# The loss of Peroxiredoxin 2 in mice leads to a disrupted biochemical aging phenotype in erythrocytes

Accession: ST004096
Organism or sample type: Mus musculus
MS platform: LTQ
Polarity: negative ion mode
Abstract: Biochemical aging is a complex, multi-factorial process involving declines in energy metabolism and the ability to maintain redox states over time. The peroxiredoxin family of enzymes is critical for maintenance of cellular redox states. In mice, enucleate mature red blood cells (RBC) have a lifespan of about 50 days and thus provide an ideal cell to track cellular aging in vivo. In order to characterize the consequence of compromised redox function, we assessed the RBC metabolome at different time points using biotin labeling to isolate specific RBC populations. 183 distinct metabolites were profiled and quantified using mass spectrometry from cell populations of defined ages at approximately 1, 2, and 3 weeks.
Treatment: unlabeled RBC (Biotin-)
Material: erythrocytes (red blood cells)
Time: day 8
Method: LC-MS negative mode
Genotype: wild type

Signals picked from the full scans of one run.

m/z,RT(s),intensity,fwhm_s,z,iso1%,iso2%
401.6,383,3.5e3,3,-,-,-
481.9,383,3.1e3,2,-,-,-
441.6,383,2.9e3,6,-,-,-
431.3,383,2.7e3,3,-,-,-
456.8,383,2.4e3,3,-,-,-
455.0,383,2.3e3,2,-,-,-
506.9,383,2.1e3,6,-,-,-
543.3,383,1.9e3,7,-,-,-
470.9,383,1.8e3,8,-,-,-
427.9,383,1.8e3,3,-,-,-
496.8,383,1.8e3,2,-,-,-
501.8,383,1.7e3,4,-,-,-
368.5,383,1.7e3,7,-,-,-
450.8,383,1.7e3,6,-,-,-
520.2,383,1.6e3,7,-,-,-
384.2,383,1.6e3,4,-,-,-
264.4,384,4.2e3,4,-,-,-
363.1,384,3.4e3,10,-,-,-
428.5,384,2.8e3,3,-,-,-
246.0,384,2.7e3,26,-,-,-
483.9,384,2.6e3,3,-,-,-
489.9,384,2.6e3,2,-,-,-
382.5,384,2.5e3,3,-,-,-
366.3,384,2.4e3,10,-,-,-
487.4,384,2.0e3,5,-,-,-
476.4,384,2.0e3,6,-,-,-
288.4,384,1.9e3,9,-,-,-
444.5,384,1.8e3,3,-,-,-
388.6,384,1.7e3,5,-,-,-
855.8,384,1.5e3,5,-,-,-
312.6,384,4.4e3,3,-,-,-
380.1,384,2.2e3,3,-,-,-
459.9,384,2.1e3,4,-,-,-
369.6,384,1.7e3,4,-,-,-
378.5,385,2.7e3,5,-,-,-
397.3,385,2.3e3,3,-,-,-
261.1,385,2.2e3,8,-,-,-
500.8,385,1.9e3,3,-,-,-
322.3,385,1.4e3,3,-,-,-
399.0,385,5.0e3,5,-,-,-
371.1,385,2.8e3,3,-,-,-
372.1,385,2.7e3,3,-,-,-
409.5,385,2.5e3,3,-,-,-
441.1,385,2.4e3,4,-,-,-
508.0,385,1.9e3,2,-,-,-
454.5,385,1.9e3,4,-,-,-
361.1,385,1.7e3,3,-,-,-
439.0,385,2.5e3,7,-,-,-
519.4,385,2.2e3,3,-,-,-
477.1,385,2.1e3,1,-,-,-
435.6,385,1.8e3,2,-,-,-
410.9,385,1.7e3,3,-,-,-
467.5,385,1.6e3,3,-,-,-
387.2,385,1.5e3,5,-,-,-
517.6,386,1.9e3,8,-,-,-
273.4,386,1.8e3,3,-,-,-
445.6,386,1.7e3,8,-,-,-
474.9,386,1.6e3,5,-,-,-
600.7,386,1.5e3,3,-,-,-
500.4,386,1.4e3,2,-,-,-
404.6,386,2.2e3,6,-,-,-
380.5,386,2.1e3,2,-,-,-
505.4,386,1.9e3,2,-,-,-
314.2,387,4.0e3,8,-,-,-
462.6,387,2.4e3,2,-,-,-
274.3,387,2.3e3,3,-,-,-
432.5,387,2.3e3,4,-,-,-
386.6,387,1.9e3,8,-,-,-
446.5,387,1.8e3,4,-,-,-
526.4,387,1.7e3,4,-,-,-
534.2,387,1.6e3,3,-,-,-
384.1,387,1.5e3,3,-,-,-
741.5,387,1.9e3,4,-,-,-
430.6,387,1.9e3,9,-,-,-
325.5,387,1.8e3,3,-,-,-
406.6,387,1.8e3,4,-,-,-
502.2,387,1.7e3,5,-,-,-
522.8,387,1.7e3,2,-,-,-
608.7,387,1.5e3,5,-,-,-
212.2,388,8.4e3,5,-,-,-
483.0,388,3.4e3,2,-,-,-
378.2,388,2.2e3,9,-,-,-
370.7,388,2.2e3,2,-,-,-
390.4,388,2.1e3,5,-,-,-
477.7,388,1.5e3,3,-,-,-
467.9,388,1.5e3,9,-,-,-
338.1,388,2.1e3,4,-,-,-
394.8,388,1.9e3,4,-,-,-
596.8,388,1.7e3,4,-,-,-
531.7,388,1.5e3,5,-,-,-
351.2,389,3.2e3,12,-,-,-
204.4,389,3.0e3,5,-,-,-
409.2,389,2.6e3,3,-,-,-
574.1,389,2.3e3,2,-,-,-
308.6,389,2.2e3,5,-,-,-
429.7,389,1.6e3,3,-,-,-
440.0,389,1.4e3,2,-,-,-
669.1,389,1.4e3,3,-,-,-
478.6,389,1.4e3,7,-,-,-
330.2,389,4.2e3,2,-,-,-
315.1,389,3.2e3,7,-,-,-
568.1,389,1.4e3,5,-,-,-
416.3,389,2.0e3,6,-,-,-
354.8,389,1.6e3,4,-,-,-
470.8,389,1.5e3,3,-,-,-
465.6,389,1.4e3,3,-,-,-
147.1,390,1.4e4,2,-,-,-
127.2,390,1.4e4,2,-,-,-
312.3,390,3.1e3,8,-,-,-
234.1,390,2.1e3,4,-,-,-
474.9,390,1.9e3,5,-,-,-
335.9,390,1.7e3,4,-,-,-
251.1,390,3.9e3,7,-,-,-
340.7,390,2.8e3,8,-,-,-
324.8,390,2.5e3,9,-,-,-
272.3,390,2.4e3,6,-,-,-
511.5,390,1.8e3,4,-,-,-
519.7,390,1.4e3,7,-,-,-
302.4,391,2.0e3,6,-,-,-
332.3,391,1.8e3,7,-,-,-
476.1,391,1.6e3,3,-,-,-
156.2,391,3.2e3,2,-,-,-
327.2,391,2.9e3,7,-,-,-
443.6,391,1.7e3,3,-,-,-
447.5,391,1.6e3,4,-,-,-
410.9,391,1.5e3,4,-,-,-
402.8,392,1.9e3,2,-,-,-
667.2,392,1.9e3,2,-,-,-
313.6,392,2.5e3,4,-,-,-
396.3,392,1.8e3,6,-,-,-
333.3,392,3.6e3,4,-,-,-
268.6,392,2.5e3,7,-,-,-
353.2,392,1.6e3,2,-,-,-
304.2,392,1.5e3,2,-,-,-
357.3,392,1.4e3,2,-,-,-
221.2,393,1.6e3,2,-,-,-
266.4,393,2.4e3,2,-,-,-
404.1,394,1.5e3,4,-,-,-
494.9,394,1.4e3,7,-,-,-
418.4,394,1.5e3,3,-,-,-
390.7,394,1.5e3,8,-,-,-
437.1,394,1.4e3,1,-,-,-
350.7,395,2.4e3,8,-,-,-
438.7,395,1.7e3,4,-,-,-
476.9,395,1.7e3,2,-,-,-
415.0,395,1.5e3,4,-,-,-
332.8,396,2.4e3,8,-,-,-
251.6,397,2.4e3,5,-,-,-
394.6,397,1.5e3,6,-,-,-
426.6,397,1.7e3,3,-,-,-
288.2,397,1.5e3,9,-,-,-
362.9,397,1.6e3,3,-,-,-
330.6,398,2.3e3,9,-,-,-
373.7,399,1.5e3,8,-,-,-
302.3,401,1.4e3,6,-,-,-
315.4,403,1.7e3,3,-,-,-
252.4,403,2.8e3,18,-,-,-
287.8,404,1.8e3,7,-,-,-
296.5,404,1.4e3,15,-,-,-
328.1,405,1.5e3,5,-,-,-
498.8,405,1.4e3,3,-,-,-
295.3,407,1.6e3,16,-,-,-
287.3,407,1.4e3,7,-,-,-
106.3,407,8.3e3,5,-,-,-
338.4,407,2.6e3,5,-,-,-
316.7,409,2.6e3,6,-,-,-
313.5,409,1.5e3,3,-,-,-
326.9,410,1.9e3,3,-,-,-
294.8,410,1.5e3,4,-,-,-
314.9,411,1.5e3,4,-,-,-
245.0,412,1.7e3,5,-,-,-
266.6,413,1.4e3,6,-,-,-
244.8,414,3.1e3,9,-,-,-
302.4,414,1.4e3,3,-,-,-
316.5,414,2.3e3,7,-,-,-
392.8,415,1.5e3,11,-,-,-
245.3,415,1.5e3,3,-,-,-
106.3,416,1.1e4,9,-,-,-
250.5,417,1.7e3,4,-,-,-
316.7,424,2.6e3,6,-,-,-
314.2,424,1.4e3,6,-,-,-
244.6,424,2.3e3,7,-,-,-
330.6,424,1.5e3,6,-,-,-
216.3,424,1.4e3,15,-,-,-
216.0,425,1.4e3,10,-,-,-
252.3,426,1.7e3,9,-,-,-
245.0,427,2.0e3,15,-,-,-
222.4,428,2.1e3,11,-,-,-
400.6,428,1.4e3,3,-,-,-
363.2,428,1.4e3,9,-,-,-
294.6,429,1.5e3,16,-,-,-
267.0,432,1.5e3,6,-,-,-
274.1,433,1.4e3,2,-,-,-
303.1,436,1.4e3,2,-,-,-
295.1,437,1.4e3,25,-,-,-
327.1,440,1.4e3,2,-,-,-
244.4,442,2.2e3,7,-,-,-
233.0,442,1.6e3,8,-,-,-
338.6,444,1.4e3,6,1,35,-
328.4,446,1.5e3,3,-,-,-
